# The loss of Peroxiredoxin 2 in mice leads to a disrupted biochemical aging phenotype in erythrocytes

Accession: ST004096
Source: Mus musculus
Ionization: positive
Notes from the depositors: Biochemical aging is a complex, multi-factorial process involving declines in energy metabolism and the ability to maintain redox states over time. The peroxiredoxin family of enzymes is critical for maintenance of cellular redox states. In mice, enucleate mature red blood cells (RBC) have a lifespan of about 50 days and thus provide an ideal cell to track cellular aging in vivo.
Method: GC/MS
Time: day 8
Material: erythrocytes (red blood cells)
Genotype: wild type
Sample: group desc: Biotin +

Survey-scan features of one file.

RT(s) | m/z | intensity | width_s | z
729 | 78.9 | 6.2e4 | 1 | -
729 | 97.3 | 7.9e4 | 2 | -
729 | 56.1 | 7.9e4 | 2 | -
730 | 96.2 | 8.7e4 | 2 | -
730 | 148.5 | 5.9e4 | 3 | -
730 | 191.1 | 1.1e5 | 2 | -
730 | 217.4 | 6.0e4 | 2 | -
731 | 144.1 | 6.1e4 | 2 | -
731 | 133.3 | 6.1e4 | 2 | -
732 | 131.2 | 8.3e4 | 2 | -
733 | 209.1 | 1.1e5 | 3 | -
733 | 146.5 | 7.8e4 | 2 | -
734 | 299.1 | 1.3e5 | 1 | -
734 | 132.9 | 8.5e4 | 1 | -
734 | 204.3 | 8.4e4 | 2 | -
734 | 295.3 | 5.8e4 | 1 | -
734 | 148.2 | 9.0e4 | 2 | -
735 | 93.1 | 6.6e4 | 6 | -
735 | 341.1 | 6.2e4 | 2 | -
735 | 221.1 | 6.1e4 | 3 | -
736 | 72.3 | 1.3e5 | 1 | -
736 | 55.1 | 6.3e4 | 1 | -
736 | 206.4 | 1.2e5 | 2 | -
737 | 146.6 | 1.1e5 | 2 | -
739 | 206.4 | 9.5e4 | 2 | -
740 | 147.7 | 7.0e4 | 1 | -
740 | 72.4 | 8.8e4 | 2 | -
740 | 117.0 | 6.2e4 | 1 | -
741 | 92.9 | 6.3e4 | 2 | -
741 | 204.2 | 2.1e5 | 1 | -
741 | 217.3 | 6.4e4 | 2 | -
742 | 281.2 | 1.3e5 | 3 | -
742 | 133.3 | 6.3e4 | 2 | -
743 | 193.1 | 6.3e4 | 3 | -
744 | 206.3 | 1.4e5 | 2 | -
744 | 78.1 | 1.8e5 | 1 | -
744 | 77.0 | 1.5e5 | 1 | -
744 | 79.1 | 1.4e5 | 1 | -
744 | 90.0 | 1.2e5 | 2 | -
744 | 106.0 | 8.9e4 | 2 | -
744 | 70.0 | 8.7e4 | 2 | -
744 | 89.3 | 7.2e4 | 1 | -
744 | 129.1 | 6.6e4 | 2 | -
745 | 71.1 | 2.7e5 | 1 | -
745 | 69.1 | 1.5e5 | 1 | -
745 | 119.0 | 1.5e5 | 1 | -
745 | 65.2 | 1.3e5 | 1 | -
745 | 56.2 | 1.3e5 | 2 | -
745 | 103.1 | 1.2e5 | 1 | -
745 | 85.1 | 1.2e5 | 1 | -
745 | 117.1 | 1.2e5 | 1 | -
745 | 70.3 | 1.2e5 | 2 | -
745 | 68.3 | 1.1e5 | 1 | -
745 | 97.1 | 9.5e4 | 1 | -
745 | 301.3 | 9.3e4 | 2 | -
745 | 72.2 | 8.5e4 | 2 | -
745 | 148.2 | 7.7e4 | 1 | -
745 | 67.0 | 7.7e4 | 2 | -
745 | 161.2 | 7.0e4 | 2 | -
745 | 118.3 | 6.0e4 | 1 | -
745 | 132.2 | 6.9e4 | 1 | -
745 | 95.0 | 6.5e4 | 5 | -
745 | 120.0 | 6.4e4 | 1 | -
745 | 131.1 | 6.3e4 | 3 | -
746 | 74.2 | 1.0e5 | 4 | -
746 | 205.3 | 7.0e4 | 1 | -
746 | 132.2 | 6.6e4 | 1 | -
747 | 55.1 | 7.7e4 | 1 | -
747 | 192.9 | 6.4e4 | 1 | -
747 | 221.2 | 6.0e4 | 5 | -
748 | 146.7 | 1.4e5 | 2 | -
748 | 281.1 | 1.2e5 | 2 | -
748 | 193.1 | 7.4e4 | 2 | -
748 | 132.8 | 1.2e5 | 2 | -
749 | 146.3 | 9.4e4 | 2 | -
750 | 305.3 | 6.1e4 | 2 | -
750 | 281.4 | 8.5e4 | 3 | -
750 | 387.3 | 7.5e4 | 1 | -
750 | 315.2 | 6.0e4 | 2 | -
750 | 341.0 | 5.9e4 | 2 | -
750 | 204.2 | 1.9e5 | 1 | -
750 | 217.2 | 1.4e5 | 1 | 1
750 | 191.2 | 1.1e5 | 1 | -
750 | 117.2 | 8.6e4 | 2 | -
750 | 78.0 | 6.1e4 | 1 | -
750 | 267.1 | 5.8e4 | 1 | -
751 | 205.3 | 1.3e5 | 1 | -
753 | 206.6 | 2.3e5 | 2 | -
753 | 341.2 | 7.4e4 | 2 | -
753 | 281.9 | 7.1e4 | 1 | -
754 | 105.2 | 6.0e4 | 2 | -
754 | 217.3 | 1.1e5 | 2 | -
754 | 128.9 | 1.8e5 | 3 | -
754 | 56.1 | 8.4e4 | 1 | -
754 | 387.2 | 2.5e5 | 2 | 1
754 | 146.7 | 2.4e5 | 2 | -
754 | 205.2 | 1.5e5 | 1 | -
754 | 74.1 | 1.4e5 | 4 | -
754 | 191.1 | 1.2e5 | 3 | -
754 | 206.1 | 1.1e5 | 2 | -
